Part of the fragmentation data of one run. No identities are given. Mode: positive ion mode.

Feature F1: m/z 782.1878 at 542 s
223.063:9 299.062:12 300.062:8 301.059:10 355.070:16 356.071:13 357.068:20 358.068:9 361.026:10 782.187:100

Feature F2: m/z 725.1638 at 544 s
167.056:41 225.042:19 239.093:35 281.051:15 299.061:100 300.064:34 344.980:15 359.026:42 360.035:14 415.036:25

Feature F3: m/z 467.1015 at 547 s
95.084:2 167.056:2 184.171:3 223.063:2 224.061:2 225.042:7 310.314:2 329.175:5 361.028:5 467.101:100

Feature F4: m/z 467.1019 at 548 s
123.079:6 184.166:7 189.131:8 225.041:15 227.040:7 281.290:6 300.061:15 310.312:11 361.019:10 467.104:100

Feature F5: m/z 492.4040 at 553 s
149.024:39 150.026:11 166.062:4 187.036:100 188.040:9 199.159:4 205.046:5 274.806:3 453.328:13 454.334:5

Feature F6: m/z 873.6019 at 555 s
117.092:47 175.133:51 186.124:35 215.142:23 233.174:28 291.214:13 389.255:15 447.292:14 563.376:12 873.603:100

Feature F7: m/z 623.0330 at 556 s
393.969:28 413.976:17 415.971:16 455.984:20 475.994:25 477.990:40 540.004:100 541.008:14 558.015:36 623.030:81

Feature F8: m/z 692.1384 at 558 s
223.063:7 225.049:5 299.061:6 300.062:7 301.060:8 302.059:4 356.072:4 357.067:6 358.068:4 692.137:100

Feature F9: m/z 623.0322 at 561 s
393.971:18 413.978:13 415.973:14 455.988:19 475.994:21 477.988:42 540.007:100 541.010:12 558.018:33 623.034:98

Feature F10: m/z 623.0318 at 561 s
331.954:14 393.970:28 413.978:16 415.974:16 455.988:23 475.991:22 477.990:41 540.005:100 558.017:32 623.032:98

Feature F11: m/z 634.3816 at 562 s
234.938:12 235.941:2 252.950:100 253.949:15 254.948:8 276.985:8 277.988:2 294.995:3

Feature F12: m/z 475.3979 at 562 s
130.162:4 137.009:7 149.026:11 153.003:6 155.020:21 156.021:4 171.014:100 172.014:18 219.180:6 473.341:22

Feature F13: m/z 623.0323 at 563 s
331.954:15 393.971:24 413.976:15 415.972:17 455.987:24 475.994:26 477.990:46 540.007:100 558.016:38 623.032:86

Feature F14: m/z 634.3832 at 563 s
234.937:7 235.940:5 236.939:3 252.950:100 253.949:14 254.948:7 257.955:3 276.987:11 295.002:4 586.546:5

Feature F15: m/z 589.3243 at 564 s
125.991:5 163.015:5 234.936:7 236.933:6 252.950:100 254.952:16 272.982:4 312.258:4 558.010:13 587.461:6

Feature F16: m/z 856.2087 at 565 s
299.061:27 300.064:14 301.059:18 355.070:35 356.071:26 357.068:29 359.031:16 361.029:18 373.097:15 856.208:100

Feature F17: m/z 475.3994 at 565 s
149.022:9 150.024:10 155.019:35 156.018:11 171.014:100 172.011:15 173.013:11 223.116:14 225.043:11 473.344:19

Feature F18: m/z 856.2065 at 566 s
223.063:14 299.061:23 301.059:16 355.069:28 356.071:25 357.068:40 358.070:14 359.029:16 361.026:16 856.207:100

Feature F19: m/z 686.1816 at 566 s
223.064:62 224.063:19 225.043:46 285.011:21 299.061:100 300.067:24 355.069:42 356.068:12 359.028:32 429.089:17

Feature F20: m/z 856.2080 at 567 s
299.062:11 301.060:9 355.069:19 356.070:18 357.068:23 358.067:9 359.028:8 361.026:9 373.097:7 856.206:100

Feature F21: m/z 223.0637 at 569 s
132.960:31 169.032:70 179.002:30 191.004:45 191.979:42 205.098:28 207.030:35 207.114:36 208.025:29 209.013:100

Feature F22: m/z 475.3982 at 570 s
113.000:13 137.007:12 155.021:29 171.014:100 172.012:11 173.004:7 223.113:11 239.112:26 307.107:7 473.344:24

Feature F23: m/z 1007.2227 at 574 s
223.063:11 299.064:9 355.071:22 356.067:16 357.068:17 358.066:10 371.101:10 373.086:9 1005.222:100 1007.222:85

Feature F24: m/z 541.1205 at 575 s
167.055:3 169.053:1 299.061:4 300.064:3 301.060:6 302.061:1 346.974:2 361.025:1 417.036:1 541.121:100

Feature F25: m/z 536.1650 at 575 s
167.055:40 225.043:9 239.095:12 281.051:12 299.062:100 300.062:27 301.060:13 344.976:23 359.028:11 415.037:14

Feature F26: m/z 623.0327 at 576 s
331.955:10 393.970:19 413.977:12 415.973:13 455.988:18 475.994:19 477.991:34 540.008:94 558.018:30 623.033:100

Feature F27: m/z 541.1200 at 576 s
167.055:3 169.053:1 283.046:1 299.062:5 300.062:4 301.060:7 302.059:2 346.973:2 417.034:1 541.120:100

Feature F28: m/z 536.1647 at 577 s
167.055:43 225.043:9 239.095:13 281.051:12 299.061:100 300.063:23 301.060:13 344.976:20 359.028:11 415.036:10

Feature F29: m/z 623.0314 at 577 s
393.970:23 413.977:19 415.971:14 455.985:19 475.994:22 477.991:42 540.006:100 541.009:14 558.017:28 623.033:89

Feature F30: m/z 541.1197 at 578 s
167.054:4 169.052:2 225.044:1 299.061:5 300.061:5 301.060:10 302.059:4 346.974:3 417.031:1 541.120:100

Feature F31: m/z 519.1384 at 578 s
149.046:11 167.055:46 225.043:15 239.096:12 281.052:15 283.031:14 299.062:100 300.064:21 344.978:23 359.030:8

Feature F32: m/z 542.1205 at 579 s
167.056:8 169.052:4 299.061:3 300.062:9 301.060:13 302.063:4 303.060:3 347.978:4 362.027:3 542.121:100

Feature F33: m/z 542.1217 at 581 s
167.055:5 169.052:3 283.045:4 299.058:6 300.065:6 301.060:11 302.058:5 418.030:4 419.031:3 542.120:100

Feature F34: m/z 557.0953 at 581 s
226.214:17 243.243:15 253.264:21 254.247:100 255.252:20 271.275:23 281.294:25 282.280:79 283.284:27 299.304:24

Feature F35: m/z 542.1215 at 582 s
167.056:3 169.052:4 225.053:2 283.046:4 299.060:7 300.068:4 301.061:14 302.058:8 348.968:3 542.124:100

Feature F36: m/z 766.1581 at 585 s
223.063:12 225.059:9 299.061:15 300.063:10 301.059:12 355.069:13 356.071:9 357.068:16 358.068:9 766.155:100

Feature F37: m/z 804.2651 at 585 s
133.079:27 167.054:100 223.063:39 225.047:33 239.096:66 285.007:32 299.062:55 355.068:100 356.072:58 357.069:33

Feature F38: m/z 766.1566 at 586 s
223.062:19 224.065:9 299.063:21 300.062:12 301.060:14 355.068:13 356.071:14 357.068:22 358.069:9 766.156:100

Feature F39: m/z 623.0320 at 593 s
331.956:10 351.960:10 393.973:22 415.974:15 455.986:25 475.995:19 477.991:35 540.006:100 558.017:36 623.030:87

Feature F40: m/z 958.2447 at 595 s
167.055:100 239.093:68 299.060:40 355.068:73 357.068:38 359.025:43 371.102:34 542.124:37 608.986:51 820.133:42

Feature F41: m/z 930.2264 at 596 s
299.062:23 355.069:42 356.070:33 357.067:41 359.028:19 360.028:15 361.026:18 373.096:16 431.086:17 930.225:100

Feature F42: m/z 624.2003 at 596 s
393.969:5 413.977:2 415.974:2 455.987:3 475.991:3 477.987:7 540.007:14 541.008:2 558.016:6 622.029:100

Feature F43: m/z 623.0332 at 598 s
289.940:11 331.955:13 393.966:12 413.980:14 455.988:18 475.997:18 477.991:45 540.005:100 558.013:24 623.030:94

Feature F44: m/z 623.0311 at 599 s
331.953:12 393.972:18 413.975:17 415.971:14 455.987:21 475.991:21 477.988:37 540.006:93 558.016:29 623.031:100

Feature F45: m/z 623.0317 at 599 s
331.954:16 393.971:30 413.976:18 455.989:24 475.995:24 477.990:41 540.006:100 541.013:14 558.013:35 623.031:97

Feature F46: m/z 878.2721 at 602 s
149.047:24 167.054:96 225.040:27 239.095:100 240.094:20 299.062:33 418.999:25 475.002:19 478.961:38 550.017:27

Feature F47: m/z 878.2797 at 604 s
167.054:92 225.041:22 239.096:100 299.060:31 359.034:21 460.953:23 474.997:25 478.965:36 549.021:19 637.100:23

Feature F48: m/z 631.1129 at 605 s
149.128:3 179.140:3 223.071:3 225.043:4 255.004:3 255.238:7 256.019:3 281.054:3 629.559:4 631.115:100

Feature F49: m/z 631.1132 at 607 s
139.076:2 149.136:3 217.113:2 225.047:2 249.184:2 263.039:2 283.021:2 408.924:2 575.074:3 631.114:100

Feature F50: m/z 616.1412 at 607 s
167.056:23 239.096:30 240.095:24 241.093:32 287.007:31 301.061:37 356.071:33 357.069:58 358.069:48 616.141:100

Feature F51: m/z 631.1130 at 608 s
149.048:3 183.106:4 196.073:3 238.964:3 239.091:4 291.226:3 299.294:3 458.047:3 629.555:4 631.113:100

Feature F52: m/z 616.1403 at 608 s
167.055:32 239.095:43 241.092:41 287.007:41 301.059:44 356.070:31 357.067:63 358.069:50 359.065:28 616.140:100

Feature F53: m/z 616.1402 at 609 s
167.055:47 239.094:63 240.096:48 241.092:61 300.061:47 301.060:65 356.070:49 357.068:100 358.069:89 616.141:98

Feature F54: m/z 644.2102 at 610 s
116.073:6 137.135:6 167.057:6 187.103:6 193.129:6 422.006:6 449.251:7 641.343:6 641.526:100 642.534:58

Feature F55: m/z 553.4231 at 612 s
171.005:8 199.145:6 225.044:11 267.114:7 282.279:15 371.213:11 550.631:82 551.464:22 551.631:53 553.419:100

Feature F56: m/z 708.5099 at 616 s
439.200:15 495.266:100 496.269:26 551.327:84 552.330:35 607.388:67 608.397:25 609.391:8 663.451:31 664.457:18

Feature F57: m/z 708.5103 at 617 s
439.202:17 495.264:94 496.269:31 551.327:100 552.330:34 553.333:7 607.389:80 608.393:30 663.453:40 664.456:20

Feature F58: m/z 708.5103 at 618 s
439.203:19 495.265:100 496.268:30 551.327:95 552.331:31 553.335:6 607.389:73 608.394:29 663.453:40 664.456:20

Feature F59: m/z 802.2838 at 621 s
167.056:25 225.044:70 226.042:36 227.043:19 239.095:100 240.098:21 241.095:30 299.063:52 300.060:40 355.068:20

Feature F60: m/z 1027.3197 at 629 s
167.056:24 239.097:37 299.061:46 355.070:65 356.067:28 359.029:43 429.093:28 541.121:100 542.120:40 543.112:23

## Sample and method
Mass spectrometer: maXis
Study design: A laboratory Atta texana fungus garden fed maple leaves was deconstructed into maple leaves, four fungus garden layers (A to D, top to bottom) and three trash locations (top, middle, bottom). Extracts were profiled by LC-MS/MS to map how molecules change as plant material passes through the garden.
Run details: method: C18 reversed phase LC, maXis Q-TOF, ESI positive; run type: blank
Data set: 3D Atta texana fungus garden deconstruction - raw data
